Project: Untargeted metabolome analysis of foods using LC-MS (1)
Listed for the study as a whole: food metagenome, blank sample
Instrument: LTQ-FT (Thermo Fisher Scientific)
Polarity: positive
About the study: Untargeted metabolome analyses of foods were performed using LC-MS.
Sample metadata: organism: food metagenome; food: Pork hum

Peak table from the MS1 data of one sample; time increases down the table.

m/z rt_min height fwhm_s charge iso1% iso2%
705.706 39.76 7.2e4 14 3 138 -
1262.635 39.76 6.9e4 10 - - -
650.666 39.76 6.8e4 10 3 85 -
916.289 39.79 1.3e5 12 - - -
279.170 39.79 1.3e5 14 1 18 -
916.087 39.79 1.1e5 10 - - -
529.530 39.79 1.1e5 12 2 55 -
916.687 39.79 9.6e4 12 - - -
727.910 39.79 9.5e4 10 2 90 -
1262.299 39.79 8.7e4 10 - - -
647.086 39.79 7.2e4 10 2 96 -
639.151 39.79 6.9e4 19 - - -
655.062 39.79 5.6e4 12 - - -
1065.542 39.79 5.3e4 12 2 122 -
798.188 39.79 5.3e4 17 2 65 -
763.574 39.81 2.0e5 14 3 130 -
654.921 39.81 1.4e5 12 - - -
654.776 39.81 7.4e4 10 - - -
654.635 39.81 6.4e4 12 - - -
710.697 39.81 5.7e4 9 3 69 -
763.407 39.81 5.4e4 10 - - -
916.489 39.84 1.0e5 16 - - -
764.239 39.84 8.9e4 12 - - -
1235.571 39.84 8.5e4 9 2 117 -
812.932 39.84 5.8e4 12 2 97 -
654.779 39.87 7.0e4 12 - - -
682.026 39.90 2.0e5 12 3 102 -
746.570 39.90 1.1e5 16 - - -
813.423 39.90 9.9e4 11 2 81 -
579.172 39.90 9.4e4 17 1 29 -
824.049 39.90 8.6e4 12 3 116 -
945.507 39.90 8.2e4 7 2 85 -
746.768 39.90 8.1e4 14 - - -
512.523 39.90 6.8e4 9 - - -
782.748 39.90 5.2e4 10 - - -
746.370 39.93 1.3e5 12 - - -
932.710 39.93 5.6e4 18 2 69 -
672.081 39.96 1.9e5 12 - - -
760.373 39.96 1.3e5 7 1 62 -
597.564 39.96 1.2e5 12 2 43 -
